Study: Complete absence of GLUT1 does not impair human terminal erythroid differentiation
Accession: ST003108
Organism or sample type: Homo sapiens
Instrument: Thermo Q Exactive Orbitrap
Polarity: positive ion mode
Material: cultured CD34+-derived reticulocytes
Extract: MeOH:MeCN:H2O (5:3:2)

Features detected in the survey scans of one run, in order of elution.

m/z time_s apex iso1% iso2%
121.966 96 1.6e4 - -
299.079 96 1.1e4 - -
74.069 96 8.9e3 - -
106.050 96 7.1e3 - -
372.101 97 3.3e4 - -
299.061 97 1.5e4 - -
169.122 97 1.2e4 - -
197.103 97 9.0e3 - -
70.074 97 7.8e3 - -
171.993 97 3.2e4 - -
240.123 97 2.6e4 - -
208.944 97 1.6e4 - -
113.024 97 1.4e4 - -
743.193 97 9.6e3 - -
140.985 97 8.1e3 - -
222.112 98 2.7e5 13 -
128.951 98 2.5e5 - -
224.128 98 2.2e5 13 -
130.966 98 1.9e5 - -
171.149 98 1.1e5 - -
428.036 98 1.0e5 13 -
131.974 98 8.5e4 - -
148.977 98 7.0e4 - -
200.972 98 6.7e4 - -
297.082 98 6.6e4 - -
176.972 98 4.6e4 - -
322.992 98 4.2e4 - -
156.966 98 3.5e4 - -
238.107 98 3.3e4 - -
219.047 98 3.1e4 - -
236.938 98 2.6e4 - -
137.964 98 2.5e4 - -
225.060 98 2.1e4 - -
341.003 98 2.0e4 - -
628.194 98 1.7e4 - -
362.985 98 1.7e4 - -
213.922 98 1.6e4 - -
107.951 98 1.5e4 - -
309.094 98 1.5e4 - -
144.957 98 1.5e4 - -
450.018 98 1.5e4 - -
225.016 98 1.5e4 - -
200.201 98 1.4e4 - -
331.284 98 1.3e4 - -
159.962 98 1.2e4 - -
301.141 98 1.2e4 - -
135.003 98 1.2e4 - -
161.096 98 1.1e4 - -
303.883 98 1.1e4 - -
150.979 98 1.1e4 - -
703.213 98 1.1e4 - -
508.188 98 1.0e4 - -
240.086 98 1.0e4 - -
152.047 98 9.8e3 - -
684.202 98 9.8e3 - -
596.136 98 9.4e3 - -
151.950 98 8.5e3 - -
186.956 98 1.6e5 - -
158.154 98 8.0e4 - -
163.940 98 4.2e4 - -
69.046 98 4.1e4 - -
135.945 98 4.1e4 - -
117.935 98 3.2e4 - -
140.962 98 3.2e4 - -
167.055 98 3.0e4 - -
161.969 98 2.7e4 - -
89.940 98 2.4e4 - -
182.117 98 2.2e4 - -
145.930 98 2.0e4 - -
118.968 98 1.9e4 - -
139.050 98 1.8e4 - -
88.113 98 1.6e4 - -
330.072 98 1.1e4 - -
137.060 98 9.0e3 - -
238.927 98 9.0e3 - -
217.066 98 9.0e3 - -
159.946 98 8.5e3 - -
135.081 98 7.8e3 - -
126.956 99 1.6e4 - -
93.070 99 1.5e4 - -
146.961 99 1.1e4 - -
286.055 99 9.8e4 - -
276.071 99 9.4e4 - -
102.128 99 6.5e4 - -
258.060 99 4.9e4 - -
366.040 99 4.8e4 - -
212.055 99 3.6e4 - -
375.996 99 2.5e4 - -
140.107 99 2.1e4 - -
86.506 99 1.7e4 - -
137.096 99 1.6e4 - -
107.050 99 1.3e4 - -
151.075 99 9.9e3 - -
210.112 100 1.5e5 - -
279.091 100 4.0e4 - -
234.097 100 3.9e4 - -
145.954 100 2.7e4 - -
98.962 100 1.2e4 - -
117.980 100 1.1e4 - -
184.961 100 1.1e4 - -
173.078 100 5.7e4 - -
295.119 100 3.3e4 - -
297.115 100 2.1e4 - -
93.602 101 2.0e5 - -
202.107 101 1.9e5 - -
221.170 101 1.9e5 - -
231.084 101 1.9e5 - -
263.102 101 1.5e5 15 -
146.165 101 1.4e5 - -
206.139 101 1.1e5 - -
71.074 101 8.4e4 - -
184.097 101 6.9e4 - -
162.076 101 6.4e4 - -
140.068 101 4.8e4 - -
114.972 101 4.4e4 - -
85.591 101 3.6e4 - -
204.220 101 2.9e4 - -
221.092 101 2.4e4 - -
116.071 101 2.3e5 - -
828.088 101 2.2e5 - -
709.934 101 2.1e5 - -
827.921 101 1.7e5 158 -
193.138 101 1.4e5 - -
392.148 101 1.4e5 - -
230.140 101 9.2e4 - -
166.086 101 5.8e4 - -
233.149 101 5.5e4 - -
245.092 101 5.1e4 - -
102.116 101 5.1e4 - -
445.138 101 4.7e4 - -
231.120 101 4.6e4 - -
120.081 101 4.4e4 - -
250.144 101 4.1e4 - -
225.205 101 2.1e4 - -
394.164 101 2.7e5 - -
235.185 101 1.6e5 - -
229.155 101 8.3e4 - -
362.155 101 5.8e4 - -
143.094 101 3.9e4 - -
83.537 101 3.4e4 - -
413.266 101 2.4e4 - -
82.538 102 2.6e5 - -
442.289 102 2.6e5 - -
599.390 102 2.6e5 - -
89.060 102 2.3e5 - -
343.199 102 1.7e5 - -
151.096 102 1.6e5 - -
569.182 102 1.3e5 - -
315.133 102 1.2e5 - -
122.097 102 1.1e5 - -
132.102 102 1.1e5 - -
170.081 102 1.1e5 - -
200.092 102 1.1e5 - -
157.083 102 8.8e4 - -
110.009 102 7.6e4 - -
238.662 102 7.3e4 - -
111.044 102 6.4e4 - -
111.969 102 5.9e4 - -
97.969 102 5.0e4 - -
151.035 102 4.4e4 - -
150.128 102 4.0e4 - -
86.097 102 3.9e4 - -
355.069 102 3.8e4 - -
199.988 102 3.2e4 - -
122.027 102 2.6e4 - -
281.113 102 2.2e5 - -
231.170 102 1.7e5 - -
73.533 102 1.6e5 - -
78.000 102 1.6e5 - -
342.239 102 1.1e5 - -
244.082 102 6.8e4 - -
226.071 102 6.6e4 - -
101.060 102 6.5e4 - -
82.015 102 4.0e4 - -
127.112 102 2.9e4 - -
126.968 102 2.6e4 - -
332.871 103 2.7e5 64 -
314.181 103 2.4e5 - -
297.154 103 1.7e5 - -
408.180 103 1.5e5 - -
180.102 103 4.8e4 - -
90.009 103 4.8e4 - -
158.096 103 3.4e4 - -
111.520 103 2.9e4 - -
371.228 103 2.6e5 - -
140.071 103 1.3e5 - -
380.255 103 7.3e4 - -
195.076 103 6.9e4 - -
151.024 103 5.9e4 - -
182.081 103 2.6e4 - -
357.215 103 2.5e5 - -
99.081 103 1.9e5 - -
135.102 103 1.8e5 - -
152.071 103 1.4e5 - -
143.107 103 8.3e4 - -
80.050 103 7.7e4 - -
99.014 103 6.1e4 - -
168.066 103 5.7e4 - -
88.005 103 4.6e4 - -
139.075 103 4.0e4 - -
